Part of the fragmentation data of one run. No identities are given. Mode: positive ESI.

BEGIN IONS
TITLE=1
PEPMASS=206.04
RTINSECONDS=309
78.997 4
91.054 1
97.008 27
103.054 3
105.034 23
131.049 28
146.060 2
160.076 5
160.113 3
164.106 3
178.123 2
182.990 1
183.023 26
188.071 4
188.106 5
194.967 3
201.034 100
206.043 11
END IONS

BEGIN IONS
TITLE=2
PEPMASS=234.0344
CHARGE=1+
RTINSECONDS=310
78.997 4
84.960 2
97.008 28
105.034 17
167.029 2
183.023 7
185.039 5
194.966 1
201.034 21
210.951 3
211.018 45
216.102 3
228.962 1
229.029 100
234.035 5
END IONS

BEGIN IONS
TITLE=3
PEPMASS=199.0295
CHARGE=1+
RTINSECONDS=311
78.997 4
97.008 19
106.992 44
125.002 100
130.008 2
148.018 3
158.003 46
176.013 26
END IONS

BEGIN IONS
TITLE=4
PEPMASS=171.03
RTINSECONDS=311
78.997 11
97.008 76
97.065 2
102.013 3
120.024 45
130.008 60
143.040 1
148.019 100
END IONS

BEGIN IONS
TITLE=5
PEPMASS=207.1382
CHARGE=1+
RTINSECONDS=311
81.070 4
85.029 100
105.070 6
107.086 5
119.086 9
123.081 5
123.117 43
133.101 6
147.081 9
147.117 4
149.096 6
151.076 6
161.096 10
161.132 5
174.104 4
189.091 6
189.128 50
207.138 43
END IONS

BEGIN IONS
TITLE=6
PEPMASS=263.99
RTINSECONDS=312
166.971 1
173.006 5
178.971 14
192.003 2
194.966 3
222.961 100
235.993 4
240.972 25
241.066 1
241.105 5
254.003 3
263.988 2
END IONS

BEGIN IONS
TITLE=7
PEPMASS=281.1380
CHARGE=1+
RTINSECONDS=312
83.086 19
107.086 15
109.101 33
111.081 79
113.023 48
127.112 42
137.023 29
153.091 16
161.096 14
175.112 17
203.107 21
205.086 18
217.122 20
221.117 73
235.133 20
245.117 14
263.128 100
281.137 52
END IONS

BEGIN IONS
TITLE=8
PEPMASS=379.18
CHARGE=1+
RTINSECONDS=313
95.049 25
107.086 24
145.101 23
157.101 28
159.080 23
171.117 24
199.112 28
227.107 29
241.121 23
255.138 25
297.118 26
297.149 32
315.159 41
333.133 31
343.155 36
361.127 39
361.167 53
379.176 100
END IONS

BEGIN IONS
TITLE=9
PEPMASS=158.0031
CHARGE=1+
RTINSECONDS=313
78.997 13
97.008 44
106.992 54
125.002 100
130.008 1
148.018 2
158.003 2
END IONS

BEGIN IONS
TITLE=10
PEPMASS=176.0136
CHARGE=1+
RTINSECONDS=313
78.997 5
97.008 26
106.992 40
120.024 2
125.003 100
130.008 3
138.034 1
148.019 7
158.003 23
166.029 5
176.013 15
END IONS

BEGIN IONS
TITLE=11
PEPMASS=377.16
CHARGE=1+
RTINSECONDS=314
95.049 15
109.065 15
119.086 17
145.101 15
157.101 17
173.096 17
183.118 15
225.128 16
253.124 17
267.140 19
271.134 17
285.148 23
313.144 28
331.156 23
341.139 23
354.135 25
359.151 40
377.160 100
END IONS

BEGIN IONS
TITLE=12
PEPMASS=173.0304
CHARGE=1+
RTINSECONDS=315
97.008 3
99.003 11
104.009 2
122.019 65
132.004 20
145.035 2
150.014 100
173.030 3
END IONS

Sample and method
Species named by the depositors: Pseudonitzschia
MS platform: Q-Exactive
Material: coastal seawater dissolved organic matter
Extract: unfiltered
Setting: coastal seawater site
Data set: Pseudonitzschia Metabolomes
